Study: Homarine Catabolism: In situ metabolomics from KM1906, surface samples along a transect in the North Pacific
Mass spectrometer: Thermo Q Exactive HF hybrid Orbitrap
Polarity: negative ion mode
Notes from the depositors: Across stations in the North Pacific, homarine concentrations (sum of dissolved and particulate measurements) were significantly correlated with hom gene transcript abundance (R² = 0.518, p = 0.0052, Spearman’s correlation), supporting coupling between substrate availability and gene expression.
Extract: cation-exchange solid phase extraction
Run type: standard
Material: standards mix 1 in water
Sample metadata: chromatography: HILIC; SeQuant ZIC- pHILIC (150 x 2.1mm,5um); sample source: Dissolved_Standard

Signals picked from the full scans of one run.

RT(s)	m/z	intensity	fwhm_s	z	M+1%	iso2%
325	61.017	6.8e4	8	-	-	-
326	243.197	7.1e4	9	-	-	-
326	135.035	5.8e4	29	-	-	-
327	61.115	1.4e5	9	-	-	-
327	88.039	6.8e4	40	-	-	-
328	109.941	1.4e5	84	-	-	-
328	146.024	9.2e4	17	-	-	-
328	299.259	6.2e4	34	-	-	-
329	146.965	9.3e4	62	-	-	-
329	228.205	6.5e4	10	-	-	-
331	107.035	2.7e5	5	-	-	-
331	212.018	1.0e5	16	-	-	-
331	99.044	6.8e4	19	-	-	-
333	61.001	2.1e5	8	-	-	-
333	217.108	6.4e4	19	-	-	-
335	157.011	7.4e4	25	-	-	-
335	78.966	7.3e4	69	-	-	-
335	227.129	5.4e4	9	-	-	-
336	203.129	5.3e4	17	-	-	-
337	100.039	7.1e4	9	-	-	-
337	80.916	7.0e4	50	-	-	-
339	162.959	6.8e4	48	-	-	-
339	86.036	5.8e4	11	-	-	-
340	61.001	2.8e5	20	-	-	-
341	212.131	1.4e5	19	-	-	-
341	185.118	7.0e4	23	-	-	-
341	93.020	5.6e4	10	-	-	-
341	100.003	5.5e4	10	-	-	-
341	285.271	5.3e4	10	-	-	-
342	214.080	4.6e5	82	-	-	-
343	204.088	6.8e4	7	-	-	-
343	238.128	6.7e4	22	-	-	-
345	121.028	2.5e5	96	-	-	-
345	258.921	8.0e4	104	-	-	-
346	227.088	8.0e4	10	-	-	-
347	216.124	1.2e5	48	-	-	-
347	195.905	8.0e4	37	-	-	-
347	198.954	7.6e4	126	-	-	-
348	109.040	4.4e5	4	-	-	-
348	107.035	3.5e5	7	-	-	-
348	132.056	3.0e5	4	-	-	-
348	91.029	2.9e5	5	-	-	-
348	82.040	2.3e5	5	-	-	-
348	65.013	2.0e5	7	-	-	-
348	105.045	1.8e5	4	-	-	-
348	92.024	1.7e5	8	-	-	-
348	163.061	9.9e4	15	-	-	-
348	81.045	9.8e4	17	-	-	-
348	134.035	9.6e4	18	-	-	-
348	107.024	9.2e4	17	-	-	-
348	95.024	7.5e4	22	-	-	-
348	112.998	5.9e4	18	-	-	-
348	336.328	2.7e5	241	-	-	-
348	212.017	1.3e5	25	-	-	-
348	65.997	1.0e5	11	-	-	-
350	117.928	1.5e5	99	-	-	-
350	82.029	8.5e4	12	-	-	-
350	111.019	7.1e4	23	-	-	-
350	124.051	6.7e4	14	-	-	-
350	283.630	6.1e4	119	-	-	-
350	137.035	5.4e4	7	-	-	-
351	239.140	1.4e5	100	-	-	-
351	205.867	9.1e4	105	-	-	-
352	86.024	1.8e5	13	-	-	-
352	99.925	8.2e4	43	-	-	-
352	93.017	5.4e4	29	-	-	-
353	172.134	9.5e4	47	-	-	-
353	144.975	6.7e4	30	-	-	-
354	362.107	9.5e4	31	-	-	-
354	132.029	6.3e4	54	-	-	-
356	269.212	5.5e4	34	-	-	-
357	217.144	8.1e4	29	-	-	-
357	88.039	5.3e4	12	-	-	-
359	61.001	2.5e5	8	-	-	-
359	96.976	2.2e5	28	-	-	-
359	204.088	6.1e4	7	-	-	-
360	157.011	1.2e5	30	-	-	-
360	160.097	8.9e4	39	-	-	-
360	100.003	7.0e4	20	-	-	-
360	185.118	6.7e4	72	-	-	-
360	130.040	5.7e4	12	-	-	-
361	278.125	1.1e5	37	-	-	-
361	151.039	7.5e4	20	-	-	-
361	253.217	6.9e4	83	-	-	-
361	188.092	6.1e4	29	-	-	-
361	212.834	5.8e4	13	-	-	-
361	112.998	5.6e4	14	-	-	-
363	292.192	6.5e4	36	-	-	-
364	227.202	3.8e5	380	-	-	-
364	165.022	1.0e5	48	-	-	-
364	227.084	9.2e4	27	-	-	-
364	72.008	5.5e4	11	-	-	-
365	86.036	7.2e4	22	-	-	-
366	212.019	1.2e5	16	-	-	-
366	107.043	5.3e4	13	-	-	-
367	157.050	5.8e4	13	-	-	-
368	285.244	6.5e4	17	-	-	-
368	198.954	5.9e4	11	-	-	-
369	61.115	1.4e5	31	-	-	-
369	241.996	7.3e4	18	-	-	-
369	135.035	7.0e4	5	-	-	-
369	95.024	6.5e4	5	-	-	-
369	134.035	6.0e4	5	-	-	-
370	269.249	1.8e5	137	-	-	-
370	130.991	8.8e4	99	-	-	-
370	282.252	6.0e4	23	-	-	-
370	285.271	5.6e4	9	-	-	-
370	130.094	7.8e4	49	-	-	-
370	228.205	6.3e4	29	-	-	-
372	241.217	2.5e5	216	-	-	-
372	215.082	6.2e4	10	-	-	-
373	96.976	2.0e5	23	-	-	-
373	157.011	9.7e4	20	-	-	-
373	118.926	5.4e4	17	-	-	-
374	186.158	6.5e4	18	-	-	-
375	199.134	7.2e4	29	-	-	-
376	107.035	4.5e5	5	-	-	-
376	82.040	3.2e5	4	-	-	-
376	91.029	3.2e5	8	-	-	-
376	132.056	2.6e5	5	-	-	-
376	65.013	2.6e5	3	-	-	-
376	92.024	2.4e5	9	-	-	-
376	120.056	1.8e5	6	-	-	-
376	121.051	1.6e5	3	-	-	-
376	82.029	1.4e5	10	-	-	-
376	130.040	1.2e5	8	-	-	-
376	134.035	1.1e5	9	-	-	-
376	163.062	9.7e4	8	-	-	-
376	95.024	8.2e4	14	-	-	-
376	134.046	7.2e4	10	-	-	-
376	187.061	5.2e4	16	-	-	-
377	105.045	1.1e5	14	-	-	-
377	133.051	9.8e4	8	-	-	-
377	143.034	7.5e4	51	-	-	-
377	118.040	6.8e4	12	-	-	-
377	147.066	6.4e4	24	-	-	-
378	212.132	1.1e5	66	-	-	-
378	127.896	8.7e4	77	-	-	-
378	151.039	6.4e4	19	-	-	-
378	141.091	5.3e4	10	-	-	-
379	248.080	1.1e5	10	-	-	-
379	235.953	9.7e4	66	-	-	-
379	189.113	9.0e4	61	-	-	-
379	265.148	6.8e4	11	-	-	-
379	229.145	5.7e4	12	-	-	-
380	312.173	7.5e4	21	-	-	-
380	162.959	6.3e4	13	-	-	-
381	65.997	1.6e5	9	-	-	-
381	107.043	9.6e4	14	-	-	-
381	148.051	9.1e4	14	-	-	-
382	227.079	8.1e4	21	-	-	-
382	93.017	5.7e4	8	-	-	-
383	217.108	8.5e4	48	-	-	-
383	238.127	8.1e4	47	-	-	-
383	285.244	6.1e4	30	-	-	-
384	111.936	5.4e4	21	-	-	-
385	145.051	1.5e5	7	-	-	-
385	212.019	9.3e4	6	-	-	-
385	102.063	8.4e4	44	-	-	-
385	198.954	5.7e4	6	-	-	-
386	68.013	1.0e5	13	-	-	-
387	138.018	7.5e4	7	-	-	-
387	150.066	7.0e4	9	-	-	-
388	159.102	1.6e5	123	-	-	-
388	297.244	8.2e4	103	-	-	-
388	99.044	6.6e4	47	-	-	-
388	188.939	6.1e4	28	-	-	-
389	239.987	1.9e5	38	-	-	-
389	155.107	6.6e4	64	-	-	-
390	186.158	6.8e4	25	-	-	-
391	173.118	2.3e5	260	-	-	-
392	128.034	1.5e5	6	-	-	-
392	227.076	9.7e4	29	-	-	-
392	228.205	7.7e4	17	-	-	-
392	241.996	7.0e4	9	-	-	-
393	187.133	1.8e5	212	-	-	-
393	172.142	9.4e4	124	-	-	-
393	121.051	9.3e4	15	-	-	-
393	337.331	6.6e4	6	-	-	-
394	80.916	5.2e4	6	-	-	-
395	328.975	1.7e5	24	-	-	-
395	61.115	1.2e5	19	-	-	-
395	88.039	5.3e4	35	-	-	-
396	61.001	2.4e5	8	-	-	-
396	176.991	2.3e5	21	-	-	-
396	311.027	2.2e5	24	-	-	-
396	254.935	1.7e5	25	-	-	-
396	138.019	8.9e4	12	-	-	-
396	265.148	6.6e4	8	-	-	-
396	65.013	5.3e4	5	-	-	-
397	214.080	4.0e5	24	-	-	-
397	112.022	3.9e5	31	-	-	-
397	96.976	2.2e5	13	-	-	-
397	113.023	7.6e4	34	-	-	-
397	295.264	6.3e4	17	-	-	-
397	257.239	6.1e4	46	-	-	-
398	317.035	1.3e5	23	-	-	-
398	116.079	7.1e4	57	-	-	-
398	121.075	6.2e4	27	-	-	-
398	151.039	5.7e4	9	-	-	-
399	107.035	2.8e5	7	-	-	-
399	161.081	6.6e4	14	-	-	-
399	163.061	6.2e4	8	-	-	-
400	134.046	7.4e4	10	-	-	-
400	221.154	6.7e4	94	-	-	-
400	249.977	9.2e4	105	-	-	-
400	243.160	6.3e4	25	-	-	-
401	145.051	8.1e4	5	-	-	-
402	125.899	1.7e5	54	-	-	-
402	61.017	9.4e4	12	-	-	-
402	134.035	7.3e4	8	-	-	-
402	105.045	7.1e4	8	-	-	-
402	188.093	6.2e4	13	-	-	-
402	297.280	5.8e4	11	-	-	-
403	142.086	6.8e4	21	-	-	-
405	96.976	2.2e5	12	-	-	-
405	65.997	7.2e4	6	-	-	-
406	199.134	6.1e4	7	-	-	-
407	122.968	9.6e4	9	-	-	-
407	112.016	8.9e4	26	-	-	-
407	204.087	8.0e4	34	-	-	-
407	292.192	6.7e4	8	-	-	-
407	129.018	6.0e4	7	-	-	-
409	79.956	1.4e5	24	-	-	-
409	97.947	6.6e4	6	-	-	-
410	110.975	7.3e4	38	-	-	-
411	132.056	2.3e5	7	-	-	-
411	107.035	2.2e5	4	-	-	-
411	120.056	1.4e5	8	-	-	-
411	215.082	5.7e4	13	-	-	-
412	92.024	1.2e5	4	-	-	-
412	224.013	9.5e4	40	-	-	-
412	145.051	7.6e4	8	-	-	-
413	161.045	6.3e4	16	-	-	-
414	152.001	3.4e5	25	-	-	-
414	124.970	9.4e4	29	-	-	-
414	253.217	7.6e4	24	-	-	-
414	175.097	7.2e4	84	-	-	-
414	151.039	5.8e4	16	-	-	-
414	297.244	5.3e4	9	-	-	-
415	61.001	2.1e5	5	-	-	-
415	96.976	2.0e5	5	-	-	-
416	311.092	2.1e5	18	-	-	-
416	246.045	1.0e5	24	-	-	-
416	130.094	9.7e4	27	-	-	-
416	212.134	9.3e4	14	-	-	-
416	188.092	7.1e4	6	-	-	-
416	228.205	6.2e4	9	-	-	-
417	168.033	1.9e5	25	-	-	-
417	147.029	6.0e4	5	-	-	-
417	133.013	5.9e4	7	-	-	-
418	212.018	1.5e5	36	-	-	-
418	245.053	1.2e5	19	-	-	-
418	227.071	1.1e5	24	-	-	-
418	95.024	6.4e4	21	-	-	-
419	150.039	7.2e4	14	-	-	-
419	427.106	7.2e4	22	-	-	-
419	247.985	6.7e4	8	-	-	-
420	97.947	8.5e4	19	-	-	-
420	217.144	6.3e4	13	-	-	-
420	135.035	6.0e4	50	-	-	-
420	238.128	7.8e4	17	-	-	-
420	149.046	7.0e4	23	-	-	-
420	169.123	5.9e4	10	-	-	-
421	118.941	3.2e5	30	-	-	-
421	158.934	9.6e4	14	-	-	-
421	93.017	6.1e4	50	-	-	-
422	248.080	8.5e4	15	-	-	-
423	130.039	7.6e4	27	-	-	-
423	130.991	5.4e4	17	-	-	-
424	279.060	1.4e5	14	-	-	-
424	82.040	1.3e5	10	-	-	-
424	65.013	9.7e4	12	-	-	-
424	165.040	8.6e4	49	-	-	-
424	136.051	7.1e4	14	-	-	-
424	282.252	7.1e4	57	-	-	-
424	147.066	6.6e4	32	-	-	-
426	61.001	2.4e5	11	-	-	-
426	157.011	1.1e5	38	-	-	-
426	227.960	9.4e4	15	-	-	-
426	92.024	8.7e4	14	-	-	-
426	105.045	7.1e4	12	-	-	-
426	118.040	6.3e4	5	-	-	-
426	229.145	5.8e4	12	-	-	-
427	107.035	2.7e5	7	-	-	-
427	132.056	1.8e5	10	-	-	-
427	135.970	1.2e5	21	-	-	-
427	100.039	8.4e4	20	-	-	-
427	121.051	7.9e4	8	-	-	-
427	100.003	7.2e4	35	-	-	-
427	134.043	7.1e4	25	-	-	-
427	235.953	6.5e4	11	-	-	-
427	111.936	6.2e4	7	-	-	-
428	213.013	9.2e4	23	-	-	-
428	188.092	7.3e4	11	-	-	-
429	91.021	3.3e5	85	-	-	-
429	187.061	5.5e4	5	-	-	-
429	150.016	2.6e5	27	-	-	-
429	190.009	6.6e4	24	-	-	-
430	227.066	9.4e4	18	-	-	-
430	99.044	9.1e4	16	-	-	-
430	297.071	7.3e4	21	-	-	-
430	224.878	6.2e4	23	-	-	-
430	215.082	5.7e4	13	-	-	-
431	116.079	6.1e4	28	-	-	-
433	195.906	6.8e4	10	-	-	-
433	141.091	6.0e4	22	-	-	-
433	188.101	5.5e4	11	-	-	-
435	61.017	9.9e4	10	-	-	-
435	283.630	5.9e4	20	-	-	-
436	231.023	9.7e4	30	-	-	-
436	185.118	8.1e4	29	-	-	-
436	238.127	5.8e4	9	-	-	-
437	228.205	6.5e4	24	-	-	-
437	199.134	5.5e4	8	-	-	-
438	147.048	3.0e5	32	-	-	-
438	104.034	9.7e4	25	-	-	-
438	78.966	7.6e4	35	-	-	-
438	61.001	2.8e5	8	-	-	-
438	212.132	1.2e5	40	-	-	-
438	186.158	6.6e4	36	-	-	-
438	297.280	6.1e4	16	-	-	-
439	214.080	4.7e5	41	-	-	-
439	102.063	6.0e4	17	-	-	-
440	88.987	2.1e5	113	-	-	-
440	560.876	9.1e4	37	-	-	-
440	297.153	7.3e4	22	-	-	-
440	217.144	6.8e4	23	-	-	-
441	214.189	5.5e4	16	-	-	-
442	320.011	1.4e5	31	-	-	-
442	227.063	7.7e4	11	-	-	-
442	136.947	5.8e4	29	-	-	-
443	151.039	6.5e4	21	-	-	-
444	98.024	2.7e5	44	-	-	-
445	132.056	3.5e5	8	-	-	-
445	109.040	3.5e5	4	-	-	-
445	91.029	2.8e5	4	-	-	-
445	145.051	2.7e5	6	-	-	-
445	131.035	1.5e5	6	-	-	-
445	157.051	1.5e5	8	-	-	-
445	148.050	1.3e5	10	-	-	-
445	121.051	1.2e5	9	-	-	-
445	133.050	1.1e5	10	-	-	-
445	147.066	9.2e4	23	-	-	-
445	168.027	7.9e4	27	-	-	-
445	229.145	6.7e4	44	-	-	-
445	177.077	5.8e4	19	-	-	-
445	185.082	5.7e4	6	-	-	-
446	144.975	8.8e4	68	-	-	-
446	474.286	7.2e4	7	-	-	-
447	161.081	7.8e4	145	-	-	-
448	121.028	3.2e5	131	1	13	-
448	178.071	2.8e5	22	-	-	-
448	116.071	2.7e5	16	-	-	-
448	348.091	1.1e5	13	-	-	-
448	84.044	8.4e4	33	-	-	-
448	166.022	6.0e4	4	-	-	-
449	96.976	2.4e5	67	-	-	-
449	202.108	1.3e5	19	-	-	-
449	158.118	1.0e5	14	-	-	-
449	188.092	8.1e4	77	-	-	-
449	61.036	5.6e4	13	-	-	-
449	127.039	5.3e4	15	-	-	-
449	100.039	5.2e4	16	-	-	-
449	107.035	3.3e5	5	-	-	-
449	61.001	2.0e5	11	-	-	-
449	204.087	7.8e4	16	-	-	-
450	83.024	4.4e5	5	-	-	-
450	65.013	1.3e5	14	-	-	-
450	163.061	1.1e5	6	-	-	-
450	77.968	7.8e4	97	-	-	-
450	143.915	5.3e4	22	-	-	-
451	160.097	1.1e5	20	-	-	-
452	169.123	6.9e4	137	-	-	-
453	116.071	2.1e5	10	-	-	-
453	168.049	9.3e4	99	-	-	-
455	105.935	2.0e5	77	-	-	-
455	203.128	9.6e4	47	-	-	-
456	165.019	4.6e5	56	1	13	-
457	245.139	7.2e4	35	-	-	-
457	215.092	6.8e4	15	-	-	-
458	164.035	8.5e4	47	-	-	-
459	187.072	5.5e4	19	-	-	-
459	63.961	5.4e4	33	-	-	-
459	227.129	5.3e4	20	-	-	-
460	264.109	3.2e5	23	-	-	-
460	105.045	9.3e4	9	-	-	-
461	107.035	2.8e5	9	-	-	-
461	78.918	7.8e4	22	-	-	-
461	214.189	7.4e4	6	-	-	-
461	81.045	7.0e4	20	-	-	-
461	95.024	5.8e4	18	-	-	-
462	212.131	1.1e5	13	-	-	-
463	80.916	8.4e4	44	-	-	-
464	137.940	4.7e5	21	-	-	-
464	136.051	8.9e4	14	-	-	-
464	134.035	7.3e4	24	-	-	-
465	214.080	3.7e5	14	-	-	-
465	186.158	7.5e4	18	-	-	-
465	282.252	6.1e4	47	-	-	-
